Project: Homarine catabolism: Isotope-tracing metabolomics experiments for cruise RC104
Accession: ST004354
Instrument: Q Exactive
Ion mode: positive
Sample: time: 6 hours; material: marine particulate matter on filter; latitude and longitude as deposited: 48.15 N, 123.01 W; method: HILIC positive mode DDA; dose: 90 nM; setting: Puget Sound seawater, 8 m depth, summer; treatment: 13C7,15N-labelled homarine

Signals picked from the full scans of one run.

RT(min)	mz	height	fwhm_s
8.64	143.0107	1.3e4	58
8.64	267.1548	1.3e4	25
8.66	163.0327	3.8e4	58
8.66	182.0314	3.8e4	36
8.66	100.0397	3.4e4	23
8.66	179.1210	1.8e4	20
8.66	314.9975	1.5e4	49
8.66	161.9987	1.5e4	65
8.66	270.1479	1.3e4	61
8.66	147.9835	1.2e4	26
8.66	136.9462	1.0e4	40
8.66	142.1226	8.8e3	34
8.66	265.0493	8.4e3	32
8.66	186.1852	8.3e3	31
8.66	237.1959	7.4e3	8
8.69	157.0971	3.3e4	24
8.69	221.0232	2.9e4	45
8.69	225.0205	2.8e4	34
8.69	123.0072	2.4e4	45
8.69	143.5250	1.1e4	11
8.69	245.9684	1.1e4	44
8.69	328.9775	8.5e3	23
8.69	192.1746	8.1e3	21
8.69	201.0389	7.2e3	28
8.69	259.0080	7.0e3	34
8.71	176.1047	4.4e4	18
8.71	158.1651	4.2e4	208
8.71	237.9871	3.1e4	32
8.71	239.0212	2.5e4	35
8.71	204.0866	2.4e4	32
8.71	121.0397	2.2e4	20
8.71	213.0945	1.6e4	24
8.71	162.0945	1.3e4	19
8.71	240.0220	1.0e4	28
8.71	437.9962	9.5e3	38
8.71	202.9214	8.5e3	40
8.71	536.1649	8.4e3	81
8.71	149.1171	6.8e3	25
8.71	102.0223	6.5e3	15
8.73	313.0000	4.7e4	45
8.73	318.1118	3.0e4	74
8.73	84.0579	2.9e4	33
8.73	165.0639	2.7e4	20
8.73	238.9879	1.5e4	18
8.73	236.1603	1.4e4	16
8.73	82.0657	1.4e4	12
8.73	88.0398	1.2e4	21
8.73	226.1035	1.2e4	37
8.73	131.0815	8.7e3	116
8.73	170.1287	8.0e3	24
8.76	157.0284	1.7e4	46
8.76	190.0124	1.5e4	14
8.76	131.1179	1.4e4	121
8.76	336.1649	1.4e4	60
8.76	181.0606	7.8e3	17
8.76	179.0539	7.7e3	34
8.76	352.2590	7.2e3	42
8.76	265.1377	7.1e3	13
8.76	201.1345	6.6e3	13
8.78	102.0917	5.6e4	23
8.78	140.0535	2.6e4	24
8.78	221.0840	2.0e4	18
8.78	179.1043	1.7e4	16
8.78	210.1099	1.2e4	17
8.78	162.9843	1.2e4	38
8.78	206.1386	1.1e4	24
8.78	198.1118	1.0e4	8
8.78	213.1092	1.0e4	5
8.78	223.0207	9.7e3	38
8.78	200.0421	8.2e3	33
8.78	471.3538	7.1e3	18
8.80	180.1180	3.0e4	22
8.80	182.0784	2.3e4	16
8.80	224.9482	1.7e4	12
8.80	144.1382	1.3e4	65
8.80	127.0866	9.7e3	91
8.80	195.1218	8.7e3	16
8.80	134.0964	7.4e3	6
8.80	89.0602	6.6e3	16
8.82	176.0916	3.1e4	20
8.82	256.0789	2.0e4	12
8.82	93.0219	8.7e3	47
8.82	94.0530	8.2e3	68
8.82	67.0298	7.2e3	11
8.84	135.0301	5.6e4	15
8.84	153.0406	3.5e4	13
8.84	110.0351	3.4e4	13
8.84	183.0624	1.9e4	16
8.84	226.9462	1.9e4	50
8.84	213.1266	1.2e4	16
8.84	287.8275	7.9e3	9
8.84	137.1073	7.6e3	32
8.84	272.1425	7.0e3	39
8.86	167.0676	3.3e4	30
8.86	124.8974	2.9e4	60
8.86	88.0955	2.7e4	196
8.86	84.0578	2.6e4	6
8.86	187.1440	1.7e4	97
8.86	147.9731	1.4e4	54
8.86	84.0813	1.2e4	42
